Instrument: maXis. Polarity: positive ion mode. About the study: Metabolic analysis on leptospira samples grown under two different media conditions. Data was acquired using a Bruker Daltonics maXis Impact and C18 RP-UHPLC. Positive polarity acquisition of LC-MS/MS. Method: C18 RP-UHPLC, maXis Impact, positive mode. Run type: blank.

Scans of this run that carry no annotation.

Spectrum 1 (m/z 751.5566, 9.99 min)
87.0461(1.000) / 203.1337(0.304)
145.0906(0.192) / 117.0939(0.176)
175.1386(0.170) / 200.1272(0.112)
319.2197(0.083) / 261.1790(0.081)
233.1844(0.080) / 417.2587(0.072)
226.9557(0.067) / 216.9300(0.066)
533.3492(0.061) / 81.0341(0.056)
475.2971(0.056) / 229.1509(0.051)
707.4703(0.047) / 748.5084(0.047)

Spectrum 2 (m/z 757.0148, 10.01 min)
757.0138(1.000) / 87.0461(0.318)
203.1338(0.130) / 200.1273(0.065)
145.0896(0.042) / 417.2548(0.036)
229.1518(0.033) / 81.0320(0.032)
359.2130(0.032) / 341.1984(0.032)
117.0943(0.030) / 261.1762(0.025)
533.3442(0.025) / 399.2489(0.023)
591.3837(0.022) / 233.1774(0.021)
226.9625(0.019) / 457.2849(0.017)

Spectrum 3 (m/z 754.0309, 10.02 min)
87.0460(1.000) / 203.1320(0.305)
117.0943(0.114) / 261.1756(0.099)
145.0889(0.097) / 200.1275(0.081)
175.1374(0.076) / 233.1802(0.074)
88.0496(0.059) / 229.1474(0.047)
417.2537(0.047) / 81.0329(0.039)
157.1298(0.038) / 258.1682(0.037)
754.0281(0.037) / 475.2916(0.036)
99.0843(0.036) / 734.0167(0.034)

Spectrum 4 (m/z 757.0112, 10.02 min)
757.0113(1.000) / 87.0461(0.370)
203.1335(0.106) / 200.1266(0.050)
229.1488(0.046) / 261.1748(0.043)
145.0896(0.042) / 319.2180(0.031)
341.2014(0.029) / 417.2497(0.028)
475.3026(0.027) / 88.0488(0.025)
754.5303(0.024) / 734.0062(0.023)
204.1355(0.022) / 733.5038(0.021)
457.2830(0.021) / 754.0306(0.021)

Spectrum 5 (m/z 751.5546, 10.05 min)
87.0458(1.000) / 203.1321(0.347)
117.0936(0.167) / 145.0896(0.129)
175.1391(0.117) / 233.1801(0.103)
200.1268(0.096) / 261.1786(0.091)
475.2935(0.072) / 417.2536(0.067)
319.2216(0.058) / 99.0831(0.049)
88.0493(0.049) / 229.1476(0.048)
591.3821(0.045) / 359.2116(0.043)
341.1998(0.040) / 649.4286(0.040)

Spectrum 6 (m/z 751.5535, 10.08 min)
87.0464(1.000) / 203.1329(0.288)
117.0930(0.174) / 145.0900(0.104)
175.1367(0.074) / 261.1772(0.066)
81.0319(0.057) / 233.1806(0.057)
707.4713(0.057) / 88.0509(0.056)
319.2170(0.055) / 200.1294(0.053)
157.1236(0.052) / 341.2032(0.044)
417.2549(0.043) / 229.1501(0.038)
748.5048(0.036) / 475.2986(0.036)

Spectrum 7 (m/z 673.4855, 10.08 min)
157.1269(1.000) / 670.5447(0.436)
669.9449(0.347) / 87.0470(0.343)
671.5371(0.314) / 99.0842(0.265)
215.1712(0.263) / 117.0972(0.262)
670.4465(0.251) / 652.9554(0.235)
216.9258(0.177) / 508.4313(0.176)
115.0789(0.156) / 177.1254(0.141)
340.2477(0.134) / 652.4547(0.134)
175.1375(0.132) / 158.1275(0.122)

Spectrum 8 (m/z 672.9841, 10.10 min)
157.1269(1.000) / 669.4438(0.326)
669.5411(0.276) / 669.9424(0.273)
339.2402(0.257) / 670.5356(0.220)
99.0828(0.208) / 87.0470(0.200)
670.4525(0.169) / 507.4247(0.154)
115.0784(0.140) / 215.1680(0.129)
177.1261(0.113) / 652.9656(0.098)
158.9686(0.097) / 216.9286(0.094)
101.0963(0.090) / 117.0947(0.089)

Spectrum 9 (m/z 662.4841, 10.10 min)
662.4817(1.000) / 489.3665(0.347)
405.2356(0.257) / 467.3839(0.122)
490.3715(0.084) / 195.1034(0.083)
109.1035(0.063) / 157.1246(0.056)
383.2504(0.053) / 468.3853(0.052)
406.2345(0.038) / 173.1219(0.032)
196.1076(0.024) / 491.3705(0.024)
155.1129(0.023) / 239.2462(0.023)
80.9511(0.022) / 216.9267(0.017)

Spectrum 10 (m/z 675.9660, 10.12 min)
675.9653(1.000) / 157.1259(0.236)
99.0817(0.085) / 673.4794(0.068)
81.0331(0.059) / 295.1952(0.055)
206.1435(0.054) / 652.4609(0.050)
216.9251(0.044) / 158.9670(0.043)
87.0431(0.042) / 371.2496(0.040)
177.1208(0.037) / 653.4670(0.030)
115.0782(0.026) / 233.1798(0.026)

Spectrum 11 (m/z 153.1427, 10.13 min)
153.1424(1.000) / 96.0828(0.127)
125.1092(0.089) / 111.0969(0.057)
98.0848(0.016)

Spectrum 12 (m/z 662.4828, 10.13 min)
662.4818(1.000) / 489.3617(0.377)
405.2299(0.335) / 195.1044(0.134)
467.3878(0.125) / 87.0452(0.088)
468.3851(0.082) / 490.3744(0.082)
311.3015(0.073) / 383.2571(0.072)
155.1123(0.069) / 99.0838(0.067)
173.1229(0.059) / 115.0766(0.056)
157.1254(0.055) / 158.9677(0.050)
117.0948(0.046) / 660.4910(0.046)

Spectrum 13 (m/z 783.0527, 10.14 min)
87.0459(1.000) / 203.1333(0.411)
117.0946(0.233) / 261.1756(0.166)
175.1389(0.153) / 200.1251(0.132)
99.0828(0.102) / 233.1816(0.099)
417.2556(0.097) / 145.0899(0.092)
783.0484(0.083) / 262.1845(0.074)
319.2197(0.068) / 341.2018(0.067)
765.5264(0.067) / 258.1686(0.059)
780.5395(0.059)

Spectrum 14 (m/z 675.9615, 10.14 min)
675.9656(1.000) / 157.1272(0.146)
99.0838(0.067) / 673.4864(0.059)
200.9582(0.046) / 371.2507(0.044)
429.2988(0.042) / 115.0781(0.040)
652.9659(0.037) / 117.0936(0.036)
652.4609(0.036) / 631.4020(0.035)
495.2795(0.032) / 177.1256(0.031)
215.1712(0.031) / 672.5273(0.031)

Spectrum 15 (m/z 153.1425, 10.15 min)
153.1426(1.000) / 125.1104(0.100)
96.0826(0.067) / 111.0944(0.050)
98.0875(0.031) / 112.1015(0.026)
92.9043(0.016)

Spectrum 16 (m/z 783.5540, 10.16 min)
87.0462(1.000) / 203.1342(0.337)
200.1255(0.171) / 175.1376(0.160)
261.1749(0.147) / 117.0937(0.147)
145.0915(0.137) / 783.5471(0.134)
233.1801(0.098) / 229.1462(0.098)
157.1264(0.095) / 341.2025(0.095)
765.5051(0.084) / 88.0473(0.073)
204.1365(0.073) / 763.0318(0.073)
319.2190(0.070) / 417.2567(0.066)

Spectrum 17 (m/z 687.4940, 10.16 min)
687.4932(1.000) / 515.3829(0.127)
405.2337(0.126) / 493.3963(0.054)
685.4438(0.043) / 494.4035(0.033)
195.1043(0.027)

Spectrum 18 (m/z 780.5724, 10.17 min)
87.0459(1.000) / 203.1331(0.440)
117.0933(0.187) / 200.1266(0.168)
175.1366(0.167) / 145.0900(0.148)
261.1758(0.131) / 233.1800(0.114)
341.2028(0.091) / 81.0351(0.089)
780.5761(0.073) / 229.1458(0.069)
99.0826(0.066) / 319.2219(0.063)
204.1374(0.056) / 88.0504(0.053)
399.2480(0.052) / 707.4676(0.052)

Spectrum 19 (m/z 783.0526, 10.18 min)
87.0456(1.000) / 203.1324(0.291)
117.0945(0.133) / 200.1271(0.122)
261.1766(0.098) / 175.1377(0.086)
145.0892(0.081) / 233.1801(0.080)
229.1488(0.074) / 88.0495(0.058)
475.2945(0.051) / 417.2566(0.051)
157.1264(0.044) / 341.2003(0.044)
319.2184(0.042) / 81.0329(0.038)
783.0472(0.037) / 258.1713(0.035)

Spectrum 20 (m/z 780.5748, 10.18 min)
87.0457(1.000) / 203.1326(0.317)
117.0931(0.180) / 261.1765(0.135)
175.1379(0.129) / 145.0888(0.121)
233.1811(0.100) / 200.1264(0.098)
99.0823(0.078) / 475.2964(0.076)
81.0334(0.064) / 417.2528(0.057)
88.0488(0.056) / 262.1769(0.049)
319.2159(0.049) / 399.2480(0.048)
115.0775(0.041) / 649.4321(0.041)

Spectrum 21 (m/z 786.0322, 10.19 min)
786.0314(1.000) / 87.0458(0.336)
203.1319(0.084) / 200.1263(0.080)
783.5493(0.055) / 261.1757(0.043)
145.0886(0.033) / 229.1491(0.032)
117.0932(0.030) / 762.5273(0.028)
475.2960(0.026) / 88.0489(0.026)
417.2603(0.026) / 81.0329(0.026)
783.0536(0.026) / 341.2016(0.023)
255.1615(0.021) / 765.5079(0.020)

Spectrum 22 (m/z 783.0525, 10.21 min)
87.0458(1.000) / 203.1331(0.316)
200.1262(0.142) / 117.0943(0.137)
175.1379(0.104) / 145.0897(0.096)
261.1748(0.094) / 157.1269(0.087)
233.1797(0.079) / 783.0483(0.074)
99.0823(0.057) / 417.2524(0.055)
319.2189(0.054) / 341.2009(0.046)
229.1500(0.044) / 88.0495(0.043)
533.3428(0.041) / 707.4750(0.041)

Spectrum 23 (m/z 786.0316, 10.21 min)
786.0313(1.000) / 87.0456(0.320)
203.1329(0.108) / 200.1251(0.065)
261.1756(0.040) / 81.0327(0.039)
417.2571(0.038) / 783.0476(0.037)
88.0494(0.028) / 783.5478(0.028)
341.2030(0.027) / 533.3403(0.027)
762.5345(0.026) / 145.0898(0.025)
707.4718(0.023) / 359.2089(0.022)
649.4144(0.022) / 765.5184(0.020)

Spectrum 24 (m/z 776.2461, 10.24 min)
355.0773(1.000) / 299.0685(0.555)
359.0358(0.422) / 371.1090(0.385)
223.0686(0.369) / 356.0786(0.302)
429.0984(0.229) / 285.0164(0.222)
357.0753(0.192) / 297.0898(0.141)
300.0686(0.135) / 372.1096(0.133)
360.0365(0.126) / 167.0595(0.126)
225.0496(0.107) / 445.1285(0.104)
373.0982(0.098) / 430.0984(0.092)

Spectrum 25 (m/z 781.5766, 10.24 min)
87.0457(1.000) / 357.0750(0.868)
355.0773(0.786) / 356.0782(0.616)
299.0692(0.535) / 223.0688(0.454)
361.0345(0.394) / 301.0668(0.355)
203.1332(0.305) / 373.1062(0.295)
358.0760(0.288) / 300.0692(0.288)
359.0358(0.287) / 372.1106(0.266)
360.0382(0.262) / 371.1078(0.230)
285.0157(0.199) / 431.0937(0.197)

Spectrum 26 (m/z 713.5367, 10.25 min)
713.5319(1.000) / 227.2066(0.069)
87.0463(0.034) / 228.2117(0.027)
711.6119(0.023) / 459.3308(0.020)
255.2370(0.019)

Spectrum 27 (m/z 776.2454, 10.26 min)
355.0778(1.000) / 299.0683(0.500)
359.0360(0.399) / 223.0693(0.386)
371.1090(0.348) / 356.0779(0.334)
429.0977(0.237) / 285.0151(0.233)
357.0757(0.194) / 300.0682(0.153)
372.1101(0.135) / 360.0365(0.135)
167.0593(0.127) / 297.0900(0.119)
225.0494(0.111) / 373.0979(0.103)
445.1297(0.095) / 361.0330(0.088)

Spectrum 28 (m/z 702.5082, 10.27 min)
157.1266(1.000) / 698.9639(0.442)
99.0819(0.362) / 699.4692(0.290)
175.1357(0.175) / 355.0759(0.174)
115.0778(0.165) / 215.1733(0.149)
233.1824(0.148) / 206.1443(0.134)
81.0337(0.132) / 87.0429(0.127)
353.2399(0.119) / 117.0936(0.114)
699.9813(0.114) / 158.1288(0.102)
356.0805(0.102) / 226.9560(0.100)

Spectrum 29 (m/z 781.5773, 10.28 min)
87.0462(1.000) / 357.0754(0.496)
355.0801(0.358) / 299.0680(0.323)
356.0779(0.312) / 223.0686(0.266)
203.1330(0.263) / 361.0349(0.255)
373.1058(0.228) / 359.0381(0.224)
117.0933(0.194) / 301.0678(0.189)
360.0346(0.178) / 224.0700(0.166)
200.1264(0.155) / 358.0774(0.154)
300.0691(0.148) / 372.1095(0.148)

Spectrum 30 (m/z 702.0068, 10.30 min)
157.1267(1.000) / 698.9667(0.515)
99.0820(0.424) / 698.4627(0.376)
215.1702(0.311) / 117.0940(0.291)
115.0781(0.244) / 175.1368(0.216)
87.0478(0.191) / 233.1769(0.152)
681.4808(0.138) / 81.0338(0.135)
158.1294(0.134) / 299.0721(0.131)
223.0688(0.112) / 355.0793(0.112)
371.2450(0.110) / 699.9630(0.108)

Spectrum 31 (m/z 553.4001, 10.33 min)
313.1885(1.000) / 553.4028(0.497)
550.6364(0.311) / 551.6455(0.222)
314.1908(0.203) / 133.0886(0.077)
355.0742(0.049) / 263.2027(0.044)
285.0180(0.041) / 89.0620(0.041)
327.2093(0.041) / 315.1828(0.033)
313.1364(0.031) / 87.0463(0.028)
223.0663(0.027) / 264.2117(0.026)
163.0009(0.025) / 158.9645(0.022)

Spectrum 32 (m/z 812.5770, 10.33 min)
87.0460(1.000) / 203.1328(0.292)
261.1760(0.194) / 200.1270(0.140)
145.0896(0.097) / 117.0946(0.094)
319.2207(0.090) / 812.5805(0.076)
175.1392(0.058) / 233.1785(0.053)
99.0821(0.047) / 157.1272(0.047)
88.0505(0.043) / 204.1359(0.040)
255.1636(0.040) / 475.2965(0.034)
707.4703(0.031) / 792.0627(0.030)

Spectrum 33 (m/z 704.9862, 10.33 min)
704.9871(1.000) / 157.1244(0.194)
681.9880(0.093) / 355.0769(0.086)
681.4800(0.080) / 359.0340(0.075)
702.5093(0.067) / 429.2896(0.066)
99.0848(0.065) / 115.0793(0.060)
299.0714(0.059) / 701.5109(0.046)
87.0467(0.045) / 226.9553(0.045)
223.0688(0.043) / 371.2458(0.039)

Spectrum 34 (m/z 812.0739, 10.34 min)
87.0460(1.000) / 203.1329(0.323)
117.0939(0.167) / 200.1268(0.158)
175.1369(0.128) / 261.1765(0.107)
145.0894(0.099) / 812.0740(0.094)
229.1488(0.076) / 233.1812(0.075)
204.1382(0.071) / 319.2165(0.063)
157.1271(0.057) / 341.2013(0.052)
81.0330(0.050) / 417.2596(0.048)
88.0496(0.047) / 258.1680(0.043)

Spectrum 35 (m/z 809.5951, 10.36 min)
87.0457(1.000) / 203.1328(0.358)
117.0934(0.180) / 200.1274(0.146)
145.0898(0.120) / 175.1375(0.118)
261.1744(0.115) / 229.1491(0.107)
319.2200(0.081) / 233.1817(0.078)
157.1265(0.076) / 341.2005(0.066)
649.4231(0.059) / 258.1727(0.057)
81.0332(0.054) / 417.2525(0.049)
99.0831(0.047) / 204.1359(0.042)

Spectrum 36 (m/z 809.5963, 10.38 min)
87.0457(1.000) / 203.1324(0.352)
117.0938(0.214) / 261.1754(0.177)
145.0893(0.144) / 200.1270(0.131)
175.1367(0.122) / 233.1800(0.114)
229.1482(0.094) / 319.2173(0.085)
417.2549(0.077) / 99.0835(0.076)
157.1254(0.055) / 88.0493(0.053)
341.2023(0.052) / 765.5073(0.049)
81.0325(0.048) / 591.3809(0.044)

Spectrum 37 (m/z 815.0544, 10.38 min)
815.0523(1.000) / 87.0455(0.312)
203.1328(0.137) / 200.1266(0.058)
812.0740(0.055) / 812.5703(0.038)
261.1768(0.036) / 813.0818(0.033)
229.1495(0.031) / 145.0914(0.027)
417.2544(0.026) / 117.0922(0.025)
341.2015(0.025) / 88.0486(0.024)
359.2151(0.024) / 792.0487(0.024)
707.4767(0.022) / 319.2220(0.022)

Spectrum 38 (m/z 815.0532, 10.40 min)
815.0532(1.000) / 87.0458(0.419)
203.1317(0.093) / 200.1263(0.048)
261.1772(0.040) / 145.0907(0.035)
812.5732(0.035) / 417.2516(0.035)
229.1486(0.033) / 812.0720(0.032)
649.4238(0.030) / 175.1376(0.027)
475.2997(0.025) / 591.3785(0.023)
81.0326(0.022) / 341.2016(0.021)
157.1266(0.019) / 99.0822(0.019)

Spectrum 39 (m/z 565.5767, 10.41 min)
282.2857(1.000) / 310.3178(0.894)
299.3120(0.271) / 327.3452(0.251)
311.3206(0.229) / 283.2906(0.225)
309.3324(0.138) / 565.5822(0.126)
281.2970(0.102) / 328.3485(0.085)
562.3361(0.082) / 563.3889(0.050)
300.3168(0.046) / 158.9699(0.045)
226.9594(0.028) / 284.2956(0.027)
311.2780(0.022) / 90.9802(0.022)

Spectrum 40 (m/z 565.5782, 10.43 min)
282.2860(1.000) / 310.3177(0.993)
327.3452(0.325) / 299.3127(0.290)
311.3227(0.184) / 283.2894(0.177)
309.3321(0.158) / 281.3024(0.129)
565.5756(0.098) / 300.3143(0.097)
328.3485(0.083) / 563.3898(0.061)
158.9682(0.042) / 562.3320(0.028)
563.3397(0.026) / 284.2933(0.023)

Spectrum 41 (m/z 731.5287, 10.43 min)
157.1261(1.000) / 87.0464(0.485)
728.4933(0.444) / 99.0823(0.366)
727.9810(0.358) / 175.1365(0.274)
215.1693(0.229) / 115.0782(0.200)
233.1781(0.180) / 729.5158(0.155)
158.1281(0.144) / 177.1239(0.141)
117.0927(0.127) / 206.1472(0.110)
728.9943(0.104) / 81.0332(0.092)
226.9566(0.092) / 295.1940(0.086)

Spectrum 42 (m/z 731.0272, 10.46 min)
157.1259(1.000) / 727.9926(0.499)
99.0831(0.365) / 215.1700(0.306)
727.4832(0.305) / 115.0782(0.206)
728.4875(0.202) / 87.0461(0.175)
175.1389(0.143) / 206.1446(0.142)
117.0930(0.129) / 158.1305(0.125)
429.2881(0.096) / 233.1811(0.093)
728.9897(0.090) / 353.2378(0.086)
711.0091(0.086) / 273.2101(0.079)

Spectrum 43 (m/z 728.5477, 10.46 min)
157.1259(1.000) / 725.4967(0.406)
87.0444(0.291) / 215.1693(0.246)
99.0829(0.219) / 725.8368(0.174)
233.1806(0.160) / 117.0943(0.156)
115.0778(0.140) / 724.8311(0.130)
685.4479(0.122) / 175.1375(0.121)
726.1566(0.085) / 725.1511(0.084)
177.1240(0.081) / 261.1762(0.068)
429.2925(0.067) / 206.1456(0.065)

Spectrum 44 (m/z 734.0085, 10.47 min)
734.0037(1.000) / 157.1266(0.214)
87.0454(0.054) / 99.0811(0.054)
429.2903(0.047) / 731.5186(0.038)
215.1683(0.036) / 117.0926(0.030)
371.2477(0.030) / 711.0099(0.027)
731.0188(0.027) / 732.4894(0.027)
89.0631(0.026) / 710.5046(0.026)
233.1785(0.026) / 661.4697(0.025)
115.0775(0.024) / 206.1441(0.021)

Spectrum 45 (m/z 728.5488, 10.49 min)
157.1266(1.000) / 87.0462(0.284)
99.0827(0.228) / 117.0942(0.210)
725.5071(0.151) / 115.0774(0.149)
725.1609(0.145) / 215.1686(0.112)
175.1377(0.106) / 235.1673(0.094)
233.1793(0.094) / 371.2509(0.091)
206.1453(0.085) / 158.1300(0.081)
725.8337(0.080) / 487.3326(0.070)
685.4548(0.070) / 726.5154(0.068)

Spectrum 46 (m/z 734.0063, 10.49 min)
734.0054(1.000) / 157.1264(0.231)
177.1228(0.056) / 87.0454(0.048)
429.2962(0.044) / 710.5212(0.042)
99.0834(0.042) / 158.1294(0.042)
215.1671(0.042) / 731.5250(0.034)
117.0935(0.031) / 711.0097(0.029)
206.1405(0.029) / 371.2474(0.027)
295.1961(0.025) / 731.4835(0.024)
115.0761(0.023)

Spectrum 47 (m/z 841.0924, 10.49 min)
87.0463(1.000) / 203.1327(0.493)
117.0927(0.240) / 261.1769(0.174)
145.0889(0.163) / 175.1367(0.160)
200.1242(0.126) / 229.1483(0.108)
99.0819(0.107) / 233.1791(0.107)
841.0827(0.094) / 319.2163(0.079)
417.2676(0.051) / 157.1223(0.047)
839.1119(0.047) / 533.3428(0.046)
88.0481(0.045) / 359.2138(0.044)

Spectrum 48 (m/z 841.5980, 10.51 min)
87.0453(1.000) / 203.1330(0.373)
117.0928(0.199) / 841.6005(0.178)
200.1252(0.176) / 261.1754(0.106)
417.2541(0.096) / 145.0890(0.085)
233.1786(0.081) / 175.1369(0.080)
229.1485(0.073) / 319.2213(0.066)
204.1353(0.066) / 475.3021(0.045)
341.1950(0.045) / 157.1243(0.041)
81.0326(0.040) / 707.4742(0.038)

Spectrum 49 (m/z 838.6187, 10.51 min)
87.0456(1.000) / 203.1326(0.448)
261.1771(0.190) / 233.1832(0.184)
175.1369(0.170) / 229.1487(0.149)
200.1234(0.137) / 117.0946(0.121)
319.2173(0.095) / 145.0897(0.092)
88.0488(0.060) / 341.2023(0.056)
417.2562(0.056) / 258.1710(0.053)
157.1261(0.048) / 287.1912(0.045)
99.0832(0.043) / 255.1586(0.040)

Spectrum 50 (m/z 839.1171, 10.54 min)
87.0455(1.000) / 203.1327(0.419)
145.0889(0.166) / 117.0927(0.154)
261.1771(0.121) / 200.1275(0.121)
175.1378(0.102) / 319.2203(0.084)
233.1804(0.079) / 99.0823(0.062)
229.1484(0.058) / 81.0321(0.056)
157.1259(0.056) / 204.1347(0.052)
341.2028(0.045) / 417.2569(0.041)
475.2946(0.037) / 707.4695(0.037)

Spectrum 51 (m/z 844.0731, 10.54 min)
844.0735(1.000) / 87.0457(0.350)
203.1328(0.152) / 200.1260(0.084)
841.6024(0.080) / 145.0900(0.058)
261.1750(0.056) / 417.2536(0.044)
475.3011(0.038) / 319.2172(0.037)
157.1254(0.035) / 81.0319(0.035)
841.1018(0.034) / 341.2044(0.032)
229.1475(0.028) / 842.0974(0.028)
823.5526(0.026) / 591.3803(0.025)

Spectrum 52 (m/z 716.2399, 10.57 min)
355.0763(1.000) / 237.0845(0.897)
359.0373(0.679) / 299.0670(0.451)
371.1099(0.441) / 223.0702(0.294)
285.0146(0.281) / 356.0804(0.262)
167.0592(0.254) / 360.0390(0.253)
238.0839(0.234) / 361.0328(0.225)
429.0957(0.212) / 225.0490(0.207)
430.0999(0.178) / 357.0751(0.177)
373.0902(0.155) / 87.0467(0.154)

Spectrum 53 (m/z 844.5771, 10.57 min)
844.5753(1.000) / 87.0461(0.625)
203.1327(0.176) / 261.1748(0.104)
145.0888(0.080) / 841.5965(0.074)
200.1236(0.056) / 649.4276(0.055)
533.3424(0.054) / 229.1488(0.052)
842.0903(0.052) / 417.2556(0.051)
341.2011(0.048) / 81.0322(0.045)
99.0826(0.045) / 88.0489(0.044)
359.2157(0.042) / 765.5197(0.041)

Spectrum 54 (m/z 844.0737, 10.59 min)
844.0748(1.000) / 87.0456(0.406)
203.1326(0.146) / 200.1281(0.091)
261.1751(0.084) / 841.5948(0.051)
145.0909(0.050) / 258.1694(0.050)
841.0978(0.050) / 117.0936(0.048)
475.2978(0.040) / 229.1463(0.034)
765.5153(0.030) / 842.0978(0.029)
341.2014(0.029) / 319.2158(0.026)
533.3337(0.023) / 707.4693(0.023)

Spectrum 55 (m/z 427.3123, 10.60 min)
427.3113(1.000) / 90.9785(0.074)
425.3624(0.045)

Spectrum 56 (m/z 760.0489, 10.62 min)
157.1259(1.000) / 757.0117(0.724)
756.5122(0.444) / 757.5156(0.346)
117.0949(0.315) / 99.0824(0.287)
175.1383(0.267) / 215.1703(0.263)
158.1297(0.204) / 115.0786(0.156)
758.0082(0.149) / 87.0456(0.147)
206.1468(0.127) / 81.0336(0.121)
158.9709(0.111) / 371.2492(0.103)
233.1790(0.095) / 216.9223(0.092)

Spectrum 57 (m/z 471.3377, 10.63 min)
471.3405(1.000) / 469.4179(0.050)
132.9893(0.050)

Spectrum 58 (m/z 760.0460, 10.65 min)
157.1262(1.000) / 757.0055(0.279)
215.1665(0.275) / 756.5060(0.237)
99.0842(0.182) / 206.1442(0.165)
117.0936(0.147) / 115.0774(0.124)
87.0452(0.096) / 235.1659(0.095)
233.1785(0.094) / 429.2858(0.087)
273.2079(0.086) / 757.4995(0.082)
175.1379(0.082) / 177.1239(0.079)
487.3389(0.077) / 158.1284(0.077)

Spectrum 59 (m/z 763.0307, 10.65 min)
763.0264(1.000) / 157.1255(0.308)
99.0829(0.121) / 215.1685(0.061)
177.1227(0.057) / 175.1375(0.042)
158.1321(0.038) / 739.5411(0.037)
115.0779(0.034) / 158.9645(0.034)
487.3371(0.032) / 206.1442(0.032)
740.0160(0.031) / 331.2538(0.031)
371.2484(0.030) / 235.1683(0.026)
233.1890(0.025)

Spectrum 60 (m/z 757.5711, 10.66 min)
157.1255(1.000) / 99.0824(0.300)
215.1692(0.214) / 87.0461(0.212)
115.0785(0.158) / 117.0923(0.145)
233.1807(0.138) / 175.1389(0.133)
158.1285(0.121) / 273.2121(0.079)
371.2498(0.077) / 261.7107(0.070)
755.5632(0.070) / 177.1248(0.065)
465.3686(0.065) / 203.1308(0.059)
81.0693(0.059) / 331.2559(0.053)

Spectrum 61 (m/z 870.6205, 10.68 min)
87.0455(1.000) / 203.1329(0.378)
261.1742(0.244) / 200.1274(0.202)
117.0933(0.180) / 870.6198(0.177)
233.1803(0.176) / 145.0883(0.142)
229.1458(0.127) / 319.2164(0.113)
175.1369(0.109) / 99.0815(0.105)
204.1369(0.100) / 115.0792(0.088)
515.3220(0.070) / 533.3406(0.060)
101.0982(0.057) / 291.2264(0.055)

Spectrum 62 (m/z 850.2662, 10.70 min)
355.0782(1.000) / 371.1093(0.456)
299.0685(0.369) / 359.0365(0.365)
356.0782(0.340) / 429.0983(0.261)
223.0692(0.247) / 357.0752(0.195)
285.0159(0.164) / 372.1097(0.161)
445.1301(0.129) / 297.0894(0.120)
300.0695(0.117) / 373.1005(0.112)
360.0367(0.107) / 430.0984(0.100)
167.0590(0.086) / 225.0490(0.077)

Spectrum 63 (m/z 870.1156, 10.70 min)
87.0457(1.000) / 203.1319(0.491)
200.1264(0.228) / 261.1752(0.188)
870.1180(0.183) / 117.0941(0.178)
145.0897(0.170) / 319.2184(0.156)
233.1781(0.106) / 175.1381(0.104)
258.1727(0.070) / 229.1473(0.070)
157.1270(0.069) / 88.0506(0.065)
417.2554(0.065) / 99.0832(0.057)
341.2000(0.055) / 707.4721(0.053)

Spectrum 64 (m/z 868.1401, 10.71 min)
87.0458(1.000) / 203.1337(0.337)
117.0943(0.191) / 261.1779(0.168)
200.1260(0.159) / 145.0888(0.146)
175.1371(0.142) / 229.1476(0.136)
233.1790(0.098) / 319.2197(0.085)
81.0322(0.082) / 99.0824(0.077)
533.3352(0.060) / 258.1681(0.055)
868.1298(0.051) / 157.1252(0.050)
115.0788(0.045) / 359.2120(0.042)

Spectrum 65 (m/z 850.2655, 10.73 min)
355.0775(1.000) / 371.1086(0.431)
299.0686(0.369) / 359.0353(0.350)
356.0772(0.314) / 223.0686(0.256)
429.0973(0.247) / 357.0751(0.176)
285.0154(0.154) / 372.1093(0.122)
445.1303(0.114) / 360.0367(0.106)
297.0885(0.104) / 300.0686(0.096)
167.0599(0.095) / 373.0958(0.091)
430.0968(0.072) / 225.0483(0.068)

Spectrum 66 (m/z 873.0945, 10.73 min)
873.0936(1.000) / 87.0462(0.387)
203.1324(0.159) / 200.1265(0.123)
870.6118(0.105) / 870.1214(0.083)
145.0892(0.075) / 261.1774(0.074)
229.1478(0.054) / 871.1185(0.053)
319.2176(0.042) / 417.2585(0.032)
81.0352(0.029) / 157.1267(0.023)
341.1989(0.023) / 649.4350(0.023)
399.2407(0.022) / 204.1381(0.022)

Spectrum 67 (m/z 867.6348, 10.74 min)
87.0458(1.000) / 203.1320(0.403)
117.0935(0.271) / 261.1739(0.238)
200.1265(0.205) / 175.1376(0.185)
233.1789(0.149) / 229.1462(0.131)
145.0901(0.106) / 417.2533(0.093)
319.2185(0.076) / 115.0771(0.072)
341.2012(0.068) / 533.3428(0.064)
157.1258(0.059) / 765.5031(0.057)
867.6332(0.047) / 265.1449(0.047)

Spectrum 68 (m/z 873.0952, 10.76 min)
873.0938(1.000) / 87.0456(0.335)
203.1320(0.100) / 870.6120(0.073)
870.1163(0.057) / 200.1267(0.056)
261.1759(0.051) / 417.2533(0.037)
145.0899(0.032) / 81.0325(0.031)
765.5125(0.030) / 871.1069(0.025)
229.1472(0.025) / 341.2002(0.023)
117.0925(0.023) / 258.1692(0.022)
823.5637(0.022) / 533.3349(0.022)

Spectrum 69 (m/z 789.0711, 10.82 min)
157.1271(1.000) / 786.0332(0.739)
786.5366(0.521) / 785.5318(0.512)
99.0810(0.384) / 215.1693(0.371)
787.0441(0.284) / 158.1297(0.269)
87.0443(0.257) / 115.0768(0.242)
235.1665(0.215) / 233.1821(0.212)
117.0946(0.183) / 429.2939(0.179)
371.2428(0.162) / 206.1451(0.156)
158.9683(0.122) / 175.1384(0.118)

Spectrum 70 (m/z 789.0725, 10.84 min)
157.1257(1.000) / 786.0281(0.494)
785.5329(0.438) / 786.5485(0.285)
87.0469(0.225) / 117.0938(0.208)
175.1367(0.202) / 177.1237(0.201)
99.0817(0.195) / 215.1700(0.147)
158.1308(0.132) / 787.0369(0.131)
787.5423(0.116) / 429.2947(0.099)
115.0783(0.098) / 206.1412(0.094)
371.2500(0.076) / 487.3329(0.076)

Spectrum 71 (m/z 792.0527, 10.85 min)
792.0507(1.000) / 157.1259(0.335)
115.0787(0.072) / 177.1208(0.059)
87.0459(0.051) / 99.0810(0.049)
215.1728(0.045) / 206.1438(0.041)
117.0975(0.038) / 585.4103(0.035)
131.0376(0.034) / 158.1306(0.034)
429.2984(0.032) / 264.1856(0.031)

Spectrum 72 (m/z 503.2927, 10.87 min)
503.2928(1.000) / 457.2859(0.184)
501.3515(0.106) / 458.2818(0.061)
80.9479(0.055) / 158.9648(0.046)
399.2421(0.043) / 107.9684(0.042)

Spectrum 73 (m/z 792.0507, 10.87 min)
792.0497(1.000) / 157.1262(0.298)
87.0458(0.099) / 215.1671(0.078)
99.0824(0.073) / 158.9671(0.042)
790.0914(0.038) / 233.1828(0.035)
789.5723(0.034) / 429.2976(0.034)
235.1702(0.033) / 175.1366(0.032)
206.1459(0.031) / 790.0529(0.030)
97.0655(0.028) / 264.1891(0.028)
177.1208(0.027)

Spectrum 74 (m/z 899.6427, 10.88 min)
87.0457(1.000) / 203.1324(0.335)
200.1269(0.215) / 899.6398(0.209)
261.1760(0.204) / 175.1369(0.131)
99.0830(0.086) / 145.0926(0.086)
117.0937(0.084) / 233.1834(0.080)
115.0805(0.073) / 81.0317(0.072)
319.2209(0.067) / 157.1257(0.056)
226.9588(0.051) / 229.1462(0.049)
258.1704(0.049) / 377.2633(0.048)
